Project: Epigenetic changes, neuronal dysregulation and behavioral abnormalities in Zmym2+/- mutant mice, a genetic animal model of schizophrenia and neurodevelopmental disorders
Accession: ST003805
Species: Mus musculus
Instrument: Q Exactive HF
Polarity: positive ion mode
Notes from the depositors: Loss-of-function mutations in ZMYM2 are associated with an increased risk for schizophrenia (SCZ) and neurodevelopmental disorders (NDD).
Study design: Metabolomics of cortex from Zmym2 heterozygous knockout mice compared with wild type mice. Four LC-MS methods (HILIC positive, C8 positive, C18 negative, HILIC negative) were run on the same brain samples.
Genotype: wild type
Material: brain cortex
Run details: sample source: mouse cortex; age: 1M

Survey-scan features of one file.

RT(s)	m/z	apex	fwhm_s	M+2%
116	211.169	1.1e6	1	-
116	387.193	7.7e5	3	-
116	724.664	4.1e5	3	-
116	230.203	3.0e5	2	-
116	81.070	7.2e5	1	-
116	245.175	3.2e5	4	-
116	227.164	1.2e6	3	-
116	256.227	9.3e5	4	-
116	380.191	9.2e5	4	-
116	84.584	7.6e5	4	-
116	285.217	6.9e5	3	12
116	84.585	6.4e5	4	-
116	107.086	6.0e5	3	-
116	240.196	4.0e5	4	-
116	321.315	4.0e5	4	-
117	209.178	2.9e6	3	-
117	163.148	1.9e6	3	-
117	254.211	1.8e6	4	-
117	95.086	1.5e6	2	-
117	193.159	1.4e6	4	-
117	181.159	1.3e6	2	-
117	170.154	1.1e6	4	-
117	214.180	1.1e6	4	-
117	175.148	1.0e6	3	-
117	723.661	9.8e5	3	-
117	771.645	8.2e5	2	12
117	408.308	7.3e5	3	-
117	368.316	7.1e5	3	-
117	128.107	5.7e5	4	-
117	118.065	5.7e5	14	-
117	242.175	5.6e5	3	-
117	199.193	5.4e5	3	-
117	149.133	5.0e5	4	-
117	450.233	4.6e5	3	-
117	149.096	4.2e5	5	-
117	93.070	4.0e5	4	-
117	97.065	3.6e5	4	-
117	123.117	3.5e5	4	-
117	363.165	3.2e5	3	-
117	111.081	3.1e5	4	-
117	147.117	3.0e5	5	-
117	210.185	2.8e5	4	-
117	237.185	2.7e5	5	-
117	340.321	2.7e5	3	-
117	212.173	2.6e5	3	-
117	184.170	2.5e5	3	-
117	196.170	1.3e6	11	-
117	192.151	1.1e6	3	-
117	114.092	7.7e5	4	-
117	272.222	7.2e5	5	-
117	81.070	6.9e5	2	-
117	91.054	6.2e5	4	-
117	227.188	4.6e5	3	-
117	131.086	4.2e5	3	-
117	267.207	3.6e5	3	-
117	224.165	3.2e5	4	-
117	431.384	2.2e6	3	4
117	126.092	5.7e5	6	-
117	266.211	3.1e5	3	-
117	121.102	3.0e5	5	-
117	325.118	2.8e5	4	-
117	227.177	2.6e5	4	-
117	312.326	3.0e5	3	-
118	310.310	2.6e6	3	-
118	335.222	1.8e6	3	-
118	198.149	1.3e6	1	-
118	478.197	1.2e6	3	-
118	352.248	4.6e5	3	-
118	135.117	3.8e5	4	-
118	173.133	2.8e6	2	-
118	317.211	8.8e5	3	-
118	334.310	5.8e5	3	-
118	593.598	2.6e5	3	-
118	198.149	1.7e6	2	-
118	216.160	9.1e5	3	-
118	269.128	6.7e5	3	-
118	242.212	4.1e5	4	-
118	364.342	2.7e5	3	-
119	200.165	2.2e6	3	-
119	170.118	2.8e5	1	-
119	282.279	1.1e6	3	-
119	192.139	5.1e5	3	-
119	181.122	3.2e5	3	-
119	212.201	3.2e5	3	-
120	350.326	4.6e5	3	-
120	565.566	2.5e6	3	7
120	583.255	1.6e6	5	6
120	280.263	7.6e5	4	-
120	758.613	3.6e5	3	-
120	788.661	3.1e5	3	-
120	786.645	2.6e5	3	-
120	581.551	6.1e5	2	-
120	228.232	5.1e5	2	-
120	375.322	4.0e5	2	-
120	210.149	2.9e5	3	-
121	153.091	1.6e6	2	-
121	142.123	8.3e5	3	-
121	135.081	6.5e5	2	-
121	336.311	6.5e5	2	-
121	249.206	6.2e5	2	-
121	732.599	5.8e5	3	-
121	152.107	3.9e5	2	-
121	367.321	3.6e5	3	-
121	319.284	3.3e5	2	-
121	155.107	1.4e6	3	-
121	158.154	5.0e5	2	-
121	256.264	4.2e5	3	-
121	171.102	3.9e5	3	-
121	772.593	5.3e5	2	-
121	577.519	5.1e5	2	-
121	125.096	5.1e5	3	-
121	420.192	4.1e5	2	-
121	734.615	3.2e5	2	-
121	339.289	2.7e6	4	-
121	109.101	1.5e6	3	-
121	311.258	1.1e6	3	-
121	314.277	1.0e6	3	-
121	341.305	7.5e5	3	-
121	315.134	5.9e5	3	-
121	366.300	5.0e5	3	-
121	370.331	4.9e5	2	-
121	372.289	4.7e5	2	-
121	278.248	3.3e5	4	-
122	272.222	5.9e5	3	-
122	350.305	5.6e5	2	-
122	468.244	2.0e6	2	-
122	211.169	1.7e6	2	10
122	256.227	1.7e6	2	-
122	326.305	1.5e6	3	-
122	483.416	1.5e6	2	-
122	193.159	1.5e6	2	-
122	748.593	1.4e6	2	13
122	746.578	1.2e6	3	-
122	230.175	8.8e5	3	-
122	240.196	8.8e5	2	-
122	720.562	8.6e5	2	-
122	175.148	7.9e5	3	-
122	324.290	6.6e5	2	-
122	328.321	6.5e5	2	-
122	394.353	6.4e5	2	-
122	296.258	6.2e5	2	-
122	258.243	4.9e5	2	-
122	348.290	4.8e5	3	-
122	298.274	4.7e5	2	-
122	408.368	4.1e5	2	-
122	453.369	3.8e5	2	-
122	294.243	3.8e5	2	-
122	243.207	3.6e5	2	-
122	469.401	3.5e5	2	-
122	197.154	3.3e5	2	-
122	242.175	3.0e5	3	-
122	372.347	2.9e5	3	-
122	258.206	2.9e5	3	-
122	123.081	2.6e5	3	-
122	239.212	2.6e5	2	-
122	728.604	1.6e6	2	10
122	212.165	1.3e6	3	-
122	285.242	1.3e6	3	-
122	437.374	1.2e6	2	-
122	288.253	1.2e6	3	-
122	300.290	1.1e6	2	-
122	242.212	1.0e6	3	-
122	438.378	8.5e5	2	-
122	380.337	7.5e5	2	-
122	782.650	5.9e5	2	-
122	726.588	5.3e5	2	-
122	439.389	5.0e5	2	-
122	186.149	4.8e5	3	-
122	184.170	4.5e5	3	-
122	452.395	4.1e5	2	-
122	235.118	4.1e5	3	-
122	183.078	3.8e5	2	-
122	279.093	3.6e5	2	-
122	798.645	3.6e5	2	-
122	466.410	3.6e5	2	-
122	496.421	3.1e5	2	-
122	423.358	2.8e5	2	-
122	551.504	2.7e5	3	-
122	543.383	2.7e5	2	-
122	218.154	2.6e5	2	-
122	710.593	2.6e5	2	-
123	385.274	2.8e6	3	-
123	198.053	2.6e6	3	-
123	273.254	1.1e6	2	-
123	424.363	8.6e5	2	-
123	792.671	6.5e5	2	18
123	217.107	5.8e5	4	-
123	216.196	5.8e5	3	-
123	468.390	5.7e5	2	-
123	361.274	5.5e5	3	-
123	482.405	4.5e5	2	-
123	289.249	3.7e5	2	-
123	744.599	3.5e5	2	-
123	226.084	9.0e5	2	-
123	499.057	3.2e5	6	-
123	207.159	5.6e5	10	-
123	195.088	4.5e5	4	-
123	145.170	1.2e6	4	-
123	100.112	7.3e5	4	-
123	347.221	6.3e5	3	-
